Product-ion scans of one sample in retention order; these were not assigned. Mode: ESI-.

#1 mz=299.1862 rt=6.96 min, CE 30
strong (>30%): 299.1891 59.0140 87.0089 217.0037 154.9372
medium (5-30%): 143.0725 68.9463

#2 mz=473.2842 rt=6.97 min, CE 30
strong (>30%): 473.2826 59.0137
medium (5-30%): 304.7519 243.7578 52.0368 90.1262 143.0725

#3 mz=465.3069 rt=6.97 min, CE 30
strong (>30%): 59.0137 402.3291 405.2806 159.1409 61.0261

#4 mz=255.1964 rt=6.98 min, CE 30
strong (>30%): 255.1973
medium (5-30%): 87.0085

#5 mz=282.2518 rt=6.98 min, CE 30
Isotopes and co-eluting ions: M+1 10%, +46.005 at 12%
strong (>30%): 282.2521
medium (5-30%): 188.5393 60.7522 119.9176 60.1015

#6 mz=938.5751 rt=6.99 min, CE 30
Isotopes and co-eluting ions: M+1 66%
strong (>30%): 938.5741
medium (5-30%): 297.1058

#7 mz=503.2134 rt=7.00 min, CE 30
strong (>30%): 503.2154 59.0139
medium (5-30%): 270.1136 117.8977

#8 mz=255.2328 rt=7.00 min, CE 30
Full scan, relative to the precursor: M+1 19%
strong (>30%): 255.2324
weak (<5%): 87.0088

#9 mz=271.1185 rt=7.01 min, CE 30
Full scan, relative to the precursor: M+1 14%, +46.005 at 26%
strong (>30%): 271.1212 59.0138
medium (5-30%): 227.1305 87.0089 176.8321

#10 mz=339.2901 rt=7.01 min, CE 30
strong (>30%): 337.3273 65.0800 232.2324 50.9422

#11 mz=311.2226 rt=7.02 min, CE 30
strong (>30%): 311.2226
medium (5-30%): 219.0794

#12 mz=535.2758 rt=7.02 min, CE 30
strong (>30%): 59.0140 497.2090 64.0974 313.9161 100.1363

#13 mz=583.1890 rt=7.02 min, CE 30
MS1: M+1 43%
strong (>30%): 293.0699 225.0079
medium (5-30%): 361.1334 294.0741 77.0350 507.9478 122.0257 62.9107 65.0555 160.9080

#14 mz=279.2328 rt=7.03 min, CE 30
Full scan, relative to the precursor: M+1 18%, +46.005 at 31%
strong (>30%): 279.2329
medium (5-30%): 274.7826 274.8202 152.0512

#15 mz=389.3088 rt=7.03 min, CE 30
strong (>30%): 59.0138
medium (5-30%): 121.5006 299.5001 87.0090 173.3309 54.5655 62.7000
weak (<5%): 57.0347

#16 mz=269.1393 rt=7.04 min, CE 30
strong (>30%): 269.1412 73.9852

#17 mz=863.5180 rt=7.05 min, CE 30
strong (>30%): 278.2204 277.2169 302.2205 301.2172 303.2246 279.2231 789.5188
medium (5-30%): 257.2280 258.2311 304.2290 788.5040 280.2270 224.0715 837.5068 136.8681 168.0425 123.1562 369.9463

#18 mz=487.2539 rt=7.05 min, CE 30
strong (>30%): 59.0139 212.1284 376.3870
medium (5-30%): 355.3990 328.8144

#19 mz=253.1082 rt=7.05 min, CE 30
strong (>30%): 209.1543
medium (5-30%): 171.1028 84.9615

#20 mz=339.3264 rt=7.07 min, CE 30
strong (>30%): 339.3294
medium (5-30%): 59.0141 331.8961

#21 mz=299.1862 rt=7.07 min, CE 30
strong (>30%): 299.1883 59.0140 87.0089
medium (5-30%): 217.0067 106.9368

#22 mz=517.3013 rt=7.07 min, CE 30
strong (>30%): 59.0139 97.0662 117.1248 167.9319 117.9459

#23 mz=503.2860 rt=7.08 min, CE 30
strong (>30%): 59.0139 87.0090 364.7672 174.9562 70.0511 168.0819 469.5067 496.2536 199.8826

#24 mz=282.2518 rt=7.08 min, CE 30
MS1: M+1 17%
strong (>30%): 282.2524
medium (5-30%): 136.1369 156.8929 75.0696

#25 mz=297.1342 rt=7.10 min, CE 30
strong (>30%): 239.8858

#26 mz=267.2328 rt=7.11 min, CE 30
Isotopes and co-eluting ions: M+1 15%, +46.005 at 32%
strong (>30%): 267.2329
weak (<5%): 226.0773

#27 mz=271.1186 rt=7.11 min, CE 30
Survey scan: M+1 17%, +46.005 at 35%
strong (>30%): 271.1207 87.0085 59.0137 183.1035 227.1309
medium (5-30%): 57.0345 73.0295 97.0662 258.0223

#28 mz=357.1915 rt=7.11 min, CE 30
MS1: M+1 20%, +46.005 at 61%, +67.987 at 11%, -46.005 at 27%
strong (>30%): 59.0139 87.0086 357.1876 143.0707

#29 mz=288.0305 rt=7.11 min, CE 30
strong (>30%): 59.0138
medium (5-30%): 227.9733 203.9729
weak (<5%): 228.9796 185.9628 55.9949

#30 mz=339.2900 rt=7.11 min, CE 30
strong (>30%): 339.2853
medium (5-30%): 253.1457 59.0139

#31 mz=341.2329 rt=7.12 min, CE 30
strong (>30%): 341.2324 74.9855

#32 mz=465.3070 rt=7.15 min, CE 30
strong (>30%): 59.0140 383.3546
medium (5-30%): 92.1046 410.8915 127.8998 184.1303

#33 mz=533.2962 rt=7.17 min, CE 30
strong (>30%): 59.0138 112.9864 99.0457 97.0658 468.7722 74.0654 116.1465 330.6895

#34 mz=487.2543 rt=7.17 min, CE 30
strong (>30%): 59.0139 176.7834 53.0467 62.9972 103.9768 93.0692

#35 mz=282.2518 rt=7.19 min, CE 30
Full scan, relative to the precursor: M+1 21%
strong (>30%): 282.2512
medium (5-30%): 264.2443 222.7397 81.8906

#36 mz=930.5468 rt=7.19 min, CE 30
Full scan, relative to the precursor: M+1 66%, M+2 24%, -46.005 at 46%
strong (>30%): 141.0171
medium (5-30%): 185.8004 836.8494 444.5451

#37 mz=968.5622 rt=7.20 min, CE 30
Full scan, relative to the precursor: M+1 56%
strong (>30%): 141.0169
medium (5-30%): 303.2335 743.0869 181.9559

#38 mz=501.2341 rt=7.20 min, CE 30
strong (>30%): 59.0139 501.2375 113.0604 263.8838 84.0377

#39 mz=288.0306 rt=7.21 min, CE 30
strong (>30%): 59.0138
medium (5-30%): 227.9730 203.9728 185.9626
weak (<5%): 180.9884 69.0060

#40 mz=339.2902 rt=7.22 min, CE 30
strong (>30%): 339.2861
medium (5-30%): 275.7020 98.0140 125.9646 243.8083 116.1198 114.0271 153.1483

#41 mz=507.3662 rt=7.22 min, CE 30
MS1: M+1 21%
strong (>30%): 425.3621 59.0137 383.3533
medium (5-30%): 507.3680

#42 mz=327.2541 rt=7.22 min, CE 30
strong (>30%): 327.2572 59.0139
medium (5-30%): 183.9152 53.9889 56.9893

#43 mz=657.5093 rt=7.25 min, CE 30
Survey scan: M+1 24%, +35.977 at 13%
strong (>30%): 657.5099
medium (5-30%): 389.2708 267.2336
weak (<5%): 332.7327 442.1559 585.6024 407.2874

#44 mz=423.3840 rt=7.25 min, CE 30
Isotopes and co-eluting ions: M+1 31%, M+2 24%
strong (>30%): 423.3850
medium (5-30%): 350.9165 304.1321 213.0658

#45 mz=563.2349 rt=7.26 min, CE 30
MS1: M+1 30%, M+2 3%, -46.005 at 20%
strong (>30%): 503.2140
medium (5-30%): 504.2163
weak (<5%): 102.9813 152.2811

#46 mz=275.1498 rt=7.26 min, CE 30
strong (>30%): 275.1523 59.0138 87.0088 143.0712 113.0613

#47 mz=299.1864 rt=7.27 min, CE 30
strong (>30%): 59.0139 299.1882 217.0049 63.0876 176.0613
medium (5-30%): 129.9789

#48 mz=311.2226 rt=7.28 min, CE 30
strong (>30%): 311.2226
medium (5-30%): 142.9384

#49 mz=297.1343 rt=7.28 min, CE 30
strong (>30%): 147.8612

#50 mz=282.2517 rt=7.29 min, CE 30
strong (>30%): 282.2517
medium (5-30%): 58.6954 108.9812 139.0879

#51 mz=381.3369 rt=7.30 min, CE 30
strong (>30%): 381.3394
medium (5-30%): 158.6085 69.4012 58.8548 67.8571 77.6837 135.4958

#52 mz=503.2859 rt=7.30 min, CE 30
strong (>30%): 59.0139 119.0478 57.9694
medium (5-30%): 113.0612 481.2848 319.9358 414.4959 77.9979

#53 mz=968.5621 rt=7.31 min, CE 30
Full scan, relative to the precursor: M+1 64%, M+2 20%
strong (>30%): 141.0168
weak (<5%): 303.2337 812.5263 646.2336 431.2912 468.3705

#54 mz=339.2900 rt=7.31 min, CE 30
strong (>30%): 339.2869
medium (5-30%): 116.8541 53.0263

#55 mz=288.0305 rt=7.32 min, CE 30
strong (>30%): 59.0138
medium (5-30%): 227.9722 203.9724
weak (<5%): 185.9631 228.9785 125.8609

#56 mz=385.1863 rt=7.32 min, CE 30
strong (>30%): 59.0138 385.1857

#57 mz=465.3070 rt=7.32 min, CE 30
strong (>30%): 59.0138 383.3542 405.2868
medium (5-30%): 99.0453

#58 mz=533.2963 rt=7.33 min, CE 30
strong (>30%): 59.0137 113.0598 326.0238 350.7242 70.0366 382.7591 73.0296 139.1605

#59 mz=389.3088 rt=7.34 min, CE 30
strong (>30%): 59.0138
medium (5-30%): 57.0346 75.2831 84.6016

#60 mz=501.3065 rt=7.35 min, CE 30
strong (>30%): 59.0137 97.0660 287.2224 387.8437 233.2896 116.0321

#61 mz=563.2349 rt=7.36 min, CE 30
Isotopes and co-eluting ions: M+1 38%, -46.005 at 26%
strong (>30%): 503.2154
medium (5-30%): 338.0513 82.9820

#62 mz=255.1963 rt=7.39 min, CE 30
strong (>30%): 255.1971
medium (5-30%): 173.0458

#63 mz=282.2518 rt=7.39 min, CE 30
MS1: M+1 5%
strong (>30%): 282.2514
medium (5-30%): 66.7294 67.2232 136.9315 122.8582 51.3024
weak (<5%): 159.6633

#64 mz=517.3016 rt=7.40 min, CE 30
strong (>30%): 59.0138 385.0762 240.9828 319.7222 199.1273

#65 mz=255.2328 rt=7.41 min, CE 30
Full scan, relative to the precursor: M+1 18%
strong (>30%): 255.2324
weak (<5%): 87.0085

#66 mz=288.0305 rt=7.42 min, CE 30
strong (>30%): 59.0138
medium (5-30%): 227.9735 203.9727 185.9643
weak (<5%): 228.9801 124.9490 61.0312

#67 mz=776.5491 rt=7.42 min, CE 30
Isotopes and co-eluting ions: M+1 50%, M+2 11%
strong (>30%): 776.5497
medium (5-30%): 86.2840
weak (<5%): 129.0694 357.7334 167.7103

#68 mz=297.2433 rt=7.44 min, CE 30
strong (>30%): 297.2440
weak (<5%): 202.7967

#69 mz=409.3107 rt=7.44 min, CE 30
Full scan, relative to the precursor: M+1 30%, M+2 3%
strong (>30%): 409.3109
weak (<5%): 124.8957 253.7352

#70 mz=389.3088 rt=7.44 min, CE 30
strong (>30%): 59.0138
medium (5-30%): 87.0088 88.8818 134.8663

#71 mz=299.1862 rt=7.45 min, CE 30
strong (>30%): 299.1894 59.0139 217.0044 87.0085
medium (5-30%): 147.1400 73.0725

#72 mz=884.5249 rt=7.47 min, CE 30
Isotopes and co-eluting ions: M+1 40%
strong (>30%): 884.5218 281.2492 301.2172
medium (5-30%): 241.0133 331.3218 551.6473 282.2525 558.8359 302.2205

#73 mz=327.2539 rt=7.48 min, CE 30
strong (>30%): 327.2577 59.0138 87.0089
medium (5-30%): 154.7313 66.6816

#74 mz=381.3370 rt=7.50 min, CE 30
strong (>30%): 381.3398
medium (5-30%): 217.0035 109.0475 58.8879

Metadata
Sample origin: Caenorhabditis elegans
Instrument: Thermo Orbitrap ID-X Tribrid
Preparation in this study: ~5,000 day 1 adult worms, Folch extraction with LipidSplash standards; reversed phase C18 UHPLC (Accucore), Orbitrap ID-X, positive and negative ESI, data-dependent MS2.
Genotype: osm-8(dr170) ptr-23(dr180) double mutant
Medium: NGM plates with OP50, 51 mM NaCl
Method: negative mode lipidomics, C18
Material: whole worms (day 1 adults)
Time: day 1 adult
Study: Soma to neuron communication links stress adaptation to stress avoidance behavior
